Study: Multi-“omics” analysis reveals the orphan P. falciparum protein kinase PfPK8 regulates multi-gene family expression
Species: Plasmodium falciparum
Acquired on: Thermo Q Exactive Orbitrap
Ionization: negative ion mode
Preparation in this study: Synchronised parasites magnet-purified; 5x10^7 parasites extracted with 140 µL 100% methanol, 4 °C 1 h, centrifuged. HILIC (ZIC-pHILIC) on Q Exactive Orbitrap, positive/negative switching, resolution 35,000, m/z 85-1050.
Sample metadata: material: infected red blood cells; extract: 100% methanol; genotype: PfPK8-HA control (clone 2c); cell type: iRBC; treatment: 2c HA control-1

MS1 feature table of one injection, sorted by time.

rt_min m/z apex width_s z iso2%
15.87 400.990 6.0e4 7 - -
15.87 1074.937 5.9e4 6 - -
15.87 976.958 5.8e4 8 - -
15.88 96.976 2.5e5 4 - -
15.88 357.949 2.1e5 13 - -
15.88 444.103 1.9e5 11 - -
15.88 140.024 1.8e5 3 - -
15.88 694.919 1.7e5 12 - -
15.88 360.117 1.0e5 11 - -
15.88 334.126 9.5e4 11 - -
15.88 596.943 8.8e4 11 - -
15.88 145.051 8.3e4 18 - -
15.88 339.179 7.9e4 18 - -
15.90 455.925 1.9e5 14 - -
15.90 259.971 1.7e5 14 - -
15.90 129.092 8.1e4 338 - -
15.91 553.902 1.1e5 17 - -
15.91 890.870 7.7e4 8 - -
15.91 404.054 7.1e4 58 - -
15.93 651.878 1.2e5 20 - -
15.93 314.958 7.8e4 20 - -
15.93 194.970 5.6e4 17 - -
15.93 171.007 5.4e4 84 - -
15.93 367.065 5.4e4 8 - -
15.93 216.981 5.3e4 17 - -
15.94 112.977 2.5e5 25 - -
15.94 254.914 2.2e5 33 - -
15.94 454.977 7.8e4 10 - -
15.96 428.856 7.2e4 13 - -
15.98 96.962 3.4e5 8 - -
15.98 663.028 2.5e5 10 1 -
15.98 112.994 2.0e5 10 - -
15.98 484.987 1.7e5 11 1 -
15.98 510.859 1.3e5 13 - -
15.98 472.169 1.1e5 19 1 -
15.98 782.984 9.9e4 10 - -
15.98 112.973 8.5e4 10 - -
15.99 216.929 3.8e5 63 - -
15.99 685.008 1.2e5 12 1 -
15.99 198.918 9.5e4 58 - -
15.99 761.004 7.2e4 9 - -
16.01 282.021 2.8e5 13 2 -
16.01 587.030 6.8e4 12 - -
16.02 203.068 2.5e5 13 1 -
16.02 152.987 1.2e5 18 - -
16.02 564.955 9.5e4 14 - -
16.02 194.928 7.3e4 6 - -
16.02 336.888 5.3e4 10 - -
16.04 174.947 1.1e5 72 - -
16.06 317.147 6.9e4 12 - -
16.07 500.972 2.1e5 12 1 -
16.07 96.976 1.5e5 7 - -
16.07 836.962 1.2e5 11 1 -
16.07 603.966 7.9e4 17 - -
16.07 782.027 6.0e4 13 - -
16.07 684.049 5.4e4 9 - -
16.09 738.985 3.0e5 12 1 -
16.09 317.098 2.1e5 13 1 -
16.09 415.076 1.4e5 12 1 -
16.11 527.958 1.0e5 24 1 -
16.11 426.022 8.4e4 19 - -
16.13 543.030 4.5e5 12 1 5
16.13 641.007 2.4e5 13 1 -
16.13 379.956 1.7e5 13 - -
16.13 198.054 1.5e5 11 - -
16.13 467.035 1.2e5 14 - -
16.13 506.994 8.3e4 20 - -
16.13 760.964 8.1e4 11 - -
16.13 989.092 6.6e4 8 - -
16.13 728.039 6.6e4 9 - -
16.13 434.970 6.0e4 11 - -
16.13 826.019 5.3e4 8 - -
16.14 336.994 4.5e5 13 1 11
16.14 94.981 2.6e5 69 - -
16.14 369.011 1.2e5 9 - -
16.14 630.063 9.8e4 8 - -
16.14 96.978 8.3e4 5 - -
16.16 303.961 8.0e4 13 - -
16.16 401.938 7.8e4 13 - -
16.16 444.988 7.8e4 7 - -
16.16 424.026 7.3e4 9 - -
16.16 891.116 6.8e4 8 - -
16.16 205.984 6.3e4 14 - -
16.16 120.012 5.7e4 11 - -
16.17 662.985 1.8e5 13 1 -
16.17 458.153 6.6e4 16 - -
16.17 358.976 5.2e4 10 - -
16.19 499.915 5.2e4 14 - -
16.21 96.976 1.1e5 8 - -
16.23 500.237 2.3e5 12 1 -
16.23 147.030 7.1e4 96 - -
16.24 507.077 6.7e4 11 - -
16.24 263.041 6.4e4 12 - -
16.24 598.213 5.5e4 12 - -
16.26 583.071 2.1e5 11 1 -
16.26 485.095 1.8e5 12 1 -
16.26 409.100 9.5e4 11 - -
16.26 287.029 9.4e4 10 - -
16.26 605.053 6.3e4 11 - -
16.26 145.062 5.8e4 12 - -
16.26 681.050 5.2e4 11 - -
16.28 380.134 6.6e4 23 - -
16.28 170.023 6.6e4 11 - -
16.28 309.011 5.9e4 8 - -
16.30 232.903 7.0e4 60 - -
16.30 116.929 6.0e4 445 - -
16.31 374.169 6.5e4 13 - -
16.33 440.133 3.0e5 12 1 -
16.33 282.157 2.5e5 29 - -
16.33 358.103 2.3e5 12 - -
16.33 242.115 1.3e5 13 - -
16.33 351.080 1.3e5 9 - -
16.33 219.563 1.2e5 12 2 -
16.33 370.991 1.0e5 12 - -
16.33 294.996 9.7e4 11 - -
16.34 273.015 3.5e5 11 1 -
16.34 392.973 7.5e4 9 - -
16.34 197.018 7.0e4 12 - -
16.36 538.110 9.2e4 11 - -
16.36 627.373 6.6e4 10 1 -
16.36 166.023 6.4e4 101 - -
16.36 456.079 5.3e4 9 - -
16.38 112.994 2.4e5 13 - -
16.38 96.976 8.8e4 18 - -
16.38 175.052 8.4e4 13 - -
16.40 303.084 4.4e5 14 1 -
16.40 401.061 2.5e5 14 1 -
16.40 361.030 1.1e5 9 - -
16.40 690.259 7.3e4 13 1 -
16.40 285.073 6.3e4 11 - -
16.40 175.020 6.3e4 11 - -
16.41 460.028 4.6e5 12 1 -
16.41 482.010 9.5e4 12 1 -
16.41 579.986 6.4e4 13 - -
16.43 417.021 6.9e4 11 - -
16.43 148.044 6.6e4 18 - -
16.43 804.302 5.7e4 11 1 -
16.45 134.047 5.0e5 17 1 -
16.45 180.522 9.1e4 10 - -
16.45 558.005 8.4e4 13 - -
16.45 593.084 7.3e4 14 - -
16.47 397.130 4.2e5 16 1 -
16.47 319.044 2.5e5 13 1 -
16.47 373.066 1.1e5 12 - -
16.47 384.033 1.1e5 12 - -
16.47 259.141 7.9e4 14 - -
16.47 620.017 6.9e4 12 - -
16.47 237.125 6.8e4 308 - -
16.47 691.061 5.1e4 17 - -
16.48 275.089 5.1e5 11 1 -
16.48 840.046 3.1e5 12 1 8
16.48 394.060 1.3e5 16 - -
16.48 296.083 5.5e4 16 - -
16.48 938.023 5.5e4 11 - -
16.50 89.024 2.7e5 8 - -
16.50 439.097 2.0e5 12 1 11
16.50 309.507 1.5e5 11 - -
16.50 862.026 6.8e4 11 1 -
16.50 716.525 5.4e4 76 - -
16.52 622.081 5.1e4 8 - -
16.53 178.051 1.0e5 12 - -
16.55 470.119 2.5e5 11 1 -
16.55 330.108 7.8e4 16 - -
16.55 632.173 6.6e4 13 - -
16.55 349.054 6.1e4 26 - -
16.55 243.062 5.4e4 12 - -
16.57 232.130 3.7e5 15 1 -
16.57 454.977 1.0e5 12 - -
16.57 519.052 9.4e4 9 - -
16.57 394.124 6.0e4 12 - -
16.57 764.050 5.6e4 14 - -
16.57 185.567 5.6e4 10 - -
16.58 378.983 1.1e5 11 - -
16.58 445.016 1.1e5 11 - -
16.60 282.964 1.7e5 13 - -
16.60 476.958 8.0e4 12 - -
16.60 206.968 5.3e4 13 - -
16.62 323.147 8.6e4 12 - -
16.62 375.152 6.4e4 12 - -
16.62 112.972 5.2e4 6 - -
16.62 96.975 5.0e4 12 - -
16.63 112.978 2.1e5 39 - -
16.63 302.147 1.0e5 11 - -
16.63 370.979 8.9e4 10 - -
16.63 152.927 6.1e4 94 - -
16.63 289.116 5.5e4 11 - -
16.63 209.031 5.4e4 17 - -
16.63 304.946 5.1e4 14 - -
16.65 112.997 1.1e5 13 - -
16.65 112.999 6.0e4 9 - -
16.67 402.011 1.7e5 13 1 -
16.68 149.009 4.1e5 44 1 -
16.68 289.068 8.2e4 11 - -
16.68 180.952 7.8e4 69 - -
16.70 338.990 2.4e5 11 - -
16.70 304.079 1.2e5 14 - -
16.70 375.116 7.0e4 22 - -
16.70 308.058 6.8e4 64 - -
16.72 300.097 8.8e4 16 - -
16.73 274.141 3.7e5 20 1 -
